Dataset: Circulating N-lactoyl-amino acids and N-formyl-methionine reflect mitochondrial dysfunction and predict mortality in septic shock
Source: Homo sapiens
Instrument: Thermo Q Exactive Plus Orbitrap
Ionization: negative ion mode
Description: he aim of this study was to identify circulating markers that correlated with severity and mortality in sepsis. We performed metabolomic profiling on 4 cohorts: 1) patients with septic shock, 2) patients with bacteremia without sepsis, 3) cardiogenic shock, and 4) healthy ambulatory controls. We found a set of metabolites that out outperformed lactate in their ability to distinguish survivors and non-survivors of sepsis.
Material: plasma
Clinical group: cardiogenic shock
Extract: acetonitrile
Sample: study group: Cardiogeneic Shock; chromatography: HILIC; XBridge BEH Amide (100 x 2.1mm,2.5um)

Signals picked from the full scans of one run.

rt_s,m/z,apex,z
549,583.913,2.4e4,-
549,293.997,2.3e4,-
549,680.050,2.3e4,-
550,111.009,5.9e5,1
550,625.971,3.7e4,-
550,483.946,3.5e4,-
550,343.783,2.7e4,-
550,605.979,2.5e4,-
550,274.891,2.5e4,-
550,205.035,2.3e4,-
551,343.973,1.2e5,-
551,343.003,1.1e5,-
551,273.891,1.1e5,-
551,191.012,8.4e4,-
551,710.979,7.4e4,-
551,159.030,3.5e4,-
551,118.952,3.2e4,-
551,103.920,2.7e4,-
551,138.031,2.2e4,-
553,91.030,2.2e5,-
553,288.950,3.1e4,-
553,154.026,2.2e4,-
554,239.872,5.3e4,-
554,160.061,2.3e4,-
555,559.941,2.4e4,-
555,156.895,2.2e4,-
555,166.994,2.0e4,-
557,234.872,9.0e4,-
557,543.968,7.4e4,-
557,344.013,6.7e4,-
557,191.027,6.6e4,-
558,119.035,7.1e5,-
558,240.871,1.3e5,-
558,209.030,3.7e4,-
558,344.023,3.4e4,-
558,567.939,3.4e4,-
558,191.031,2.6e4,-
560,237.871,1.1e5,-
560,72.993,1.0e5,-
560,191.013,7.2e4,-
560,162.893,3.2e4,-
560,351.869,2.7e4,-
560,171.020,2.2e4,-
564,114.936,5.0e4,-
564,551.979,2.3e4,-
567,124.991,2.3e4,-
571,132.057,2.2e4,-
576,91.030,1.9e5,-
576,84.021,2.4e4,-
577,173.957,4.6e5,-
577,318.848,2.6e4,-
577,211.931,2.4e4,-
582,238.994,2.7e4,-
582,467.141,2.1e4,-
582,144.057,2.0e4,-
589,91.030,2.0e5,-
590,173.957,4.9e5,-
597,201.026,2.1e4,-
598,119.035,7.0e5,-
605,91.030,1.9e5,-
608,384.951,2.3e4,-
611,426.961,2.2e4,-
615,91.030,1.9e5,-
622,91.030,1.9e5,-
623,141.012,2.1e4,-
625,282.958,1.6e5,-
625,200.955,3.6e4,-
628,91.030,1.8e5,-
631,198.954,2.4e4,-
635,330.990,2.4e4,-
636,278.001,4.7e4,-
639,171.020,2.1e4,-
640,166.984,6.8e5,-
640,247.990,5.4e4,-
640,340.924,3.8e4,-
640,172.951,3.6e4,-
641,412.993,2.0e4,-
642,427.019,2.2e4,-
656,141.012,2.4e4,-
657,143.991,2.5e4,-
662,119.035,6.7e5,-
669,380.935,4.1e4,-
669,172.950,3.6e4,-
671,91.030,1.6e5,-
673,305.023,1.1e5,-
673,256.950,4.9e4,-
674,364.961,7.8e4,-
675,446.964,3.1e4,-
678,360.935,3.6e4,-
679,174.947,2.9e5,-
679,278.932,4.9e4,-
679,360.990,2.8e4,-
680,284.920,2.7e4,-
682,122.025,5.8e4,-
682,276.950,3.3e4,-
682,314.906,2.1e4,-
683,178.973,4.6e5,1
683,216.928,7.6e4,-
683,196.910,2.8e4,-
683,342.979,2.1e4,-
686,191.011,2.9e4,-
688,272.883,2.4e5,-
688,260.976,1.8e5,-
688,298.932,8.1e4,-
690,294.906,2.0e4,-
692,78.959,3.1e5,-
692,191.011,2.8e4,-
692,198.918,2.5e4,-
692,141.011,2.1e4,-
694,91.030,1.4e5,-
694,198.984,2.1e4,-
696,192.911,8.9e4,-
697,194.947,6.7e4,-
697,350.861,4.3e4,-
699,195.906,2.4e5,-
699,276.895,2.1e4,-
701,196.903,6.6e4,-
705,246.950,4.2e4,-
714,104.044,2.5e4,-
722,191.012,3.1e4,-
730,273.883,5.4e4,-
734,119.035,6.6e5,-
741,143.916,1.5e5,-
742,103.040,3.6e5,-
742,252.924,7.4e4,-
742,191.011,2.8e4,-
754,234.914,4.3e4,-
755,191.012,2.6e4,-
761,191.011,2.5e4,-
762,191.013,2.3e4,-
762,144.916,2.0e4,-
766,92.975,3.3e4,-
770,173.957,4.6e5,-
771,176.936,2.6e4,-
779,172.951,3.7e4,-
790,173.957,5.0e5,-
803,287.994,3.4e4,-
808,172.951,4.3e4,-
812,274.891,3.2e4,-
813,255.881,5.2e4,-
815,130.061,4.2e4,-
827,267.917,2.1e4,-
831,173.957,6.6e5,-
832,174.955,4.2e5,-
832,135.030,4.7e4,-
833,119.035,6.4e5,-
838,135.030,3.9e4,-
840,172.951,5.0e4,-
844,293.945,4.3e4,-
844,351.869,3.6e4,-
845,273.891,1.3e5,-
846,293.176,4.2e5,1
846,467.141,6.0e4,1
848,214.969,4.2e4,-
849,140.025,3.0e4,-
849,195.913,2.8e4,-
849,366.886,2.3e4,-
850,185.155,3.4e4,-
852,91.030,3.6e5,-
852,234.976,2.5e5,-
852,265.148,1.6e5,-
852,269.212,2.6e4,-
852,231.978,2.5e4,-
852,156.895,2.1e4,-
852,174.993,2.0e4,-
853,311.169,1.8e5,-
853,227.202,1.3e5,-
853,236.971,7.3e4,-
853,236.871,5.7e4,-
853,239.872,5.5e4,-
853,246.958,5.1e4,-
853,271.228,4.2e4,-
853,297.244,4.2e4,-
853,217.003,3.7e4,-
853,316.980,3.2e4,-
853,160.893,3.1e4,-
853,268.942,2.8e4,-
853,201.026,2.3e4,-
853,132.868,2.0e4,-
854,325.184,2.1e5,-
854,240.871,1.5e5,-
854,237.871,1.0e5,-
854,238.870,9.7e4,-
854,241.218,8.1e4,-
854,344.006,6.5e4,-
854,299.259,3.7e4,-
854,145.052,2.6e4,-
854,316.847,2.6e4,-
854,169.052,2.5e4,-
854,183.068,2.3e4,-
855,118.041,1.6e5,-
855,220.971,1.3e5,-
855,120.057,1.1e5,-
855,281.249,9.7e4,-
855,339.200,9.6e4,-
855,116.025,7.1e4,-
855,132.057,7.0e4,-
855,228.005,6.9e4,-
855,269.249,5.0e4,-
855,328.959,2.4e4,-
855,159.894,2.4e4,-
855,288.899,2.3e4,-
857,244.961,1.5e5,-
857,352.213,1.4e5,1
857,130.041,1.1e5,-
857,134.047,8.4e4,-
857,144.057,8.0e4,-
857,235.122,6.1e4,-
857,252.979,5.6e4,-
857,172.951,5.5e4,-
857,222.968,5.2e4,-
857,292.192,5.0e4,-
857,221.155,3.5e4,-
857,181.052,3.2e4,-
857,195.068,2.2e4,-
857,245.961,2.2e4,-
857,177.903,2.1e4,-
857,228.009,2.0e4,-
858,250.982,1.4e5,-
858,142.041,9.0e4,-
858,122.025,7.3e4,-
858,156.057,4.5e4,-
858,117.046,3.8e4,-
859,232.925,9.2e5,-
859,173.957,8.0e5,-
859,304.928,1.7e5,-
859,233.978,1.1e5,1
859,229.002,4.8e4,-
859,226.951,4.7e4,-
859,294.943,3.1e4,-
859,208.994,2.0e4,-
862,227.005,7.0e5,-
862,292.946,2.8e5,-
862,306.925,2.9e4,-
862,389.291,2.3e4,-
862,314.982,2.0e4,-
863,285.990,1.0e5,-
863,391.289,9.7e4,-
863,122.025,7.3e4,-
863,364.889,4.7e4,-
863,351.012,4.1e4,-
863,304.982,2.0e4,-
865,167.983,1.4e5,-
865,305.927,3.7e4,-
867,189.089,3.6e4,-
868,74.025,5.8e4,-
868,328.984,5.3e4,-
868,286.974,4.7e4,-
868,148.973,2.2e4,-
868,352.972,2.0e4,-
870,181.010,4.1e5,-
870,246.981,1.8e5,-
870,329.031,7.0e4,-
870,330.990,4.4e4,-
870,302.948,3.0e4,-
871,358.946,4.2e4,-
871,284.920,2.4e4,-
872,344.959,2.5e4,-
874,164.012,3.8e4,-
874,121.041,2.5e4,-
874,234.929,2.2e4,-
874,182.013,2.1e4,-
874,433.013,2.0e4,-
876,184.994,5.2e4,-
876,270.969,2.3e4,-
878,248.987,9.8e4,-
878,336.964,6.9e4,-
878,172.964,4.9e4,-
878,352.937,3.2e4,-
880,268.901,2.8e4,-
881,257.016,8.9e4,-
881,268.998,3.2e4,-
881,315.049,2.5e4,-
881,172.968,2.3e4,-
881,395.993,2.3e4,-
881,198.998,2.0e4,-
883,313.053,9.7e4,-
883,291.084,7.3e4,-
883,381.977,4.6e4,-
883,190.036,3.7e4,-
883,347.939,2.3e4,-
883,170.046,2.2e4,-
884,374.328,8.6e4,-
884,172.951,6.8e4,-
884,74.025,6.4e4,-
884,178.984,4.6e4,-
884,376.307,3.1e4,-
884,174.041,2.0e4,-
885,197.994,1.1e5,-
885,311.902,9.8e4,-
885,334.939,8.4e4,-
885,156.944,7.7e4,-
885,348.935,7.7e4,1
885,293.891,7.0e4,-
885,396.865,6.8e4,-
885,350.861,5.4e4,-
885,338.964,2.9e4,-
885,258.958,2.6e4,-
885,478.868,2.3e4,-
885,335.035,2.2e4,-
887,173.957,8.7e5,-
887,310.902,5.2e5,-
887,254.961,3.4e5,-
887,292.892,3.3e5,-
887,286.912,2.8e5,-
887,256.961,1.8e5,-
887,234.922,9.7e4,-
887,370.869,9.4e4,1
887,198.991,8.9e4,-
887,312.899,7.4e4,-
887,294.888,4.2e4,-
887,474.842,4.0e4,1
887,374.895,3.7e4,-
887,234.914,2.7e4,-
887,330.956,2.3e4,-
887,420.898,2.2e4,-
887,147.947,2.2e4,-
887,309.101,2.1e4,-
887,315.928,2.0e4,-
888,338.895,6.7e4,-
888,252.924,3.7e4,-
889,174.955,5.7e5,-
889,136.936,3.6e4,-
889,159.894,3.1e4,-
889,500.905,2.9e4,-
889,257.961,2.8e4,-
889,264.961,2.0e4,-
890,336.899,4.9e5,-
890,240.871,1.5e5,-
890,233.924,1.4e5,-
890,288.909,1.3e5,-
890,155.947,1.1e5,1
890,234.872,1.1e5,-
890,318.848,4.3e4,-
890,175.954,3.3e4,-
890,330.902,2.6e4,-
890,167.021,2.4e4,-
890,289.909,2.1e4,-
890,215.994,2.0e4,-
892,174.962,1.3e5,-
892,238.870,1.1e5,-
892,237.871,9.7e4,-
892,236.871,6.6e4,-
892,239.872,6.1e4,-
892,242.873,5.9e4,-
892,162.893,4.4e4,-
892,156.895,3.3e4,-
892,160.893,2.8e4,-
892,316.848,2.5e4,-
892,312.849,2.2e4,-
893,270.935,5.5e4,-
893,414.876,5.5e4,-
893,287.912,4.8e4,-
893,278.997,4.5e4,-
893,219.051,2.0e4,-
894,255.960,3.3e4,-
894,316.927,2.6e4,-
894,315.849,2.1e4,-
896,211.931,5.0e4,-
896,172.952,4.8e4,-
896,417.906,4.2e4,-
896,173.034,2.1e4,-
896,292.917,2.0e4,-
897,418.902,1.5e5,1
897,440.885,4.9e4,-
897,399.024,2.1e4,-
898,74.025,6.4e4,-
898,314.929,6.3e4,-
898,196.984,4.0e4,-
898,342.921,2.1e4,-
903,74.025,6.5e4,-
903,276.943,6.4e4,-
906,313.931,1.0e5,-
907,456.858,2.3e4,-
910,434.876,2.4e4,-
919,74.025,7.0e4,-
